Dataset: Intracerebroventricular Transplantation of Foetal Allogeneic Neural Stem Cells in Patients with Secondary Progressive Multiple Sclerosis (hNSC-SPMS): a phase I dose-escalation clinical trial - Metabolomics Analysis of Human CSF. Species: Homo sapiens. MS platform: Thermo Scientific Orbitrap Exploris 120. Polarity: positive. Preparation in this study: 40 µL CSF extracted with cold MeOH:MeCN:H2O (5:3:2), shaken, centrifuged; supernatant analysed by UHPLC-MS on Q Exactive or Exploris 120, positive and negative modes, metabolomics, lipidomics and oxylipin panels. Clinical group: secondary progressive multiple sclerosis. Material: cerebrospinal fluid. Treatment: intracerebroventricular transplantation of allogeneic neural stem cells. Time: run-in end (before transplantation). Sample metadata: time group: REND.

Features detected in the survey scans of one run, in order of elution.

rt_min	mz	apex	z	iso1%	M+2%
1.05	221.9821	1.4e5	-	-	-
1.06	203.9715	1.4e5	-	-	-
1.06	126.0551	1.0e5	-	-	-
1.07	90.5071	4.1e5	-	-	-
1.07	100.5129	4.9e4	-	-	-
1.07	184.4854	4.7e4	-	-	-
1.07	297.0825	3.6e5	-	-	-
1.07	343.2116	2.8e5	-	-	-
1.07	90.0085	7.0e4	-	-	-
1.07	110.5218	5.2e4	-	-	-
1.07	129.0660	9.1e4	-	-	-
1.07	168.0631	6.1e4	-	-	-
1.07	88.0043	5.0e4	-	-	-
1.08	218.1387	5.9e4	-	-	-
1.10	100.0113	7.0e5	1	7	-
1.10	153.0659	2.0e5	-	-	-
1.10	151.0965	2.2e5	-	-	-
1.10	110.5219	7.8e4	-	-	-
1.10	78.9990	4.9e4	-	-	-
1.11	99.0138	1.4e5	-	-	-
1.11	90.0085	8.9e4	-	-	-
1.12	110.5417	4.7e4	-	-	-
1.12	91.0060	2.0e5	-	-	-
1.12	250.9907	1.0e5	-	-	-
1.12	176.0318	5.0e4	-	-	-
1.12	112.5198	4.6e4	-	-	-
1.13	209.9641	1.3e5	-	-	-
1.13	131.9743	1.1e5	-	-	-
1.13	217.9566	3.3e5	-	-	-
1.13	167.0554	1.9e5	-	-	-
1.13	189.9617	1.2e5	-	-	-
1.13	149.0449	1.0e5	-	-	-
1.13	207.9722	8.1e4	-	-	-
1.13	233.9799	6.5e4	-	-	-
1.13	222.9958	5.9e4	-	-	-
1.13	194.0424	5.7e4	-	-	-
1.13	230.9884	5.0e4	-	-	-
1.13	235.9672	4.5e4	-	-	-
1.14	204.0267	1.1e5	-	-	-
1.14	116.0528	2.2e5	-	-	-
1.14	230.9848	6.9e4	-	-	-
1.14	110.5218	4.5e4	-	-	-
1.15	81.5206	3.8e5	-	-	-
1.15	204.9852	1.5e5	-	-	-
1.15	90.0084	6.8e4	-	-	-
1.15	112.5279	5.9e4	-	-	-
1.16	110.5218	6.4e4	-	-	-
1.18	117.9597	6.0e4	-	-	-
1.18	68.9935	5.6e4	-	-	-
1.19	90.0085	8.6e4	-	-	-
1.20	155.0028	9.3e4	-	-	-
1.21	99.0137	1.2e5	-	-	-
1.22	100.1123	6.0e4	-	-	-
1.23	100.0141	1.3e5	-	-	-
1.23	99.5313	1.3e5	-	-	-
1.23	147.0553	9.2e4	-	-	-
1.24	91.5048	1.6e5	-	-	-
1.26	99.0139	1.5e5	-	-	-
1.26	101.5089	1.2e5	-	-	-
1.26	314.2771	1.6e5	-	-	-
1.27	101.0599	5.3e4	-	-	-
1.27	90.0085	7.7e4	-	-	-
1.29	83.0375	8.1e4	-	-	-
1.29	466.1271	5.1e4	-	-	-
1.29	110.5219	4.7e4	-	-	-
1.30	109.5154	6.1e4	-	-	-
1.31	143.0396	8.6e4	-	-	-
1.31	120.0237	6.0e4	-	-	-
1.32	90.0085	7.0e4	-	-	-
1.32	120.0890	5.0e4	-	-	-
1.34	176.0134	8.6e4	-	-	-
1.35	367.1500	7.4e4	-	-	-
1.35	265.2526	4.6e4	-	-	-
1.35	429.0887	5.0e4	-	-	-
1.36	98.0138	2.3e5	-	-	-
1.37	89.0084	1.2e5	-	-	-
1.37	291.3781	1.0e5	-	-	-
1.37	265.8859	6.2e4	-	-	-
1.37	113.5281	5.3e4	-	-	-
1.38	130.9665	6.7e5	-	-	-
1.38	148.9770	6.7e5	-	-	-
1.38	199.9879	5.6e5	-	-	-
1.38	292.3757	3.7e5	-	-	-
1.38	114.9717	3.5e5	-	-	-
1.38	275.8888	2.6e5	-	-	-
1.38	255.3755	2.5e5	-	-	-
1.38	266.8835	2.5e5	-	-	-
1.38	259.4019	1.2e5	-	-	-
1.38	391.0912	1.1e5	-	-	-
1.38	261.8913	1.0e5	-	-	-
1.38	258.8866	9.0e4	-	-	-
1.38	252.8861	8.4e4	-	-	-
1.38	270.9099	8.2e4	-	-	-
1.38	264.3808	7.8e4	-	-	-
1.38	254.3779	7.6e4	-	-	-
1.38	283.3704	7.1e4	-	-	-
1.38	96.9611	6.7e4	-	-	-
1.38	246.3701	6.2e4	-	-	-
1.38	154.9668	6.1e4	-	-	-
1.38	201.0082	5.1e4	-	-	-
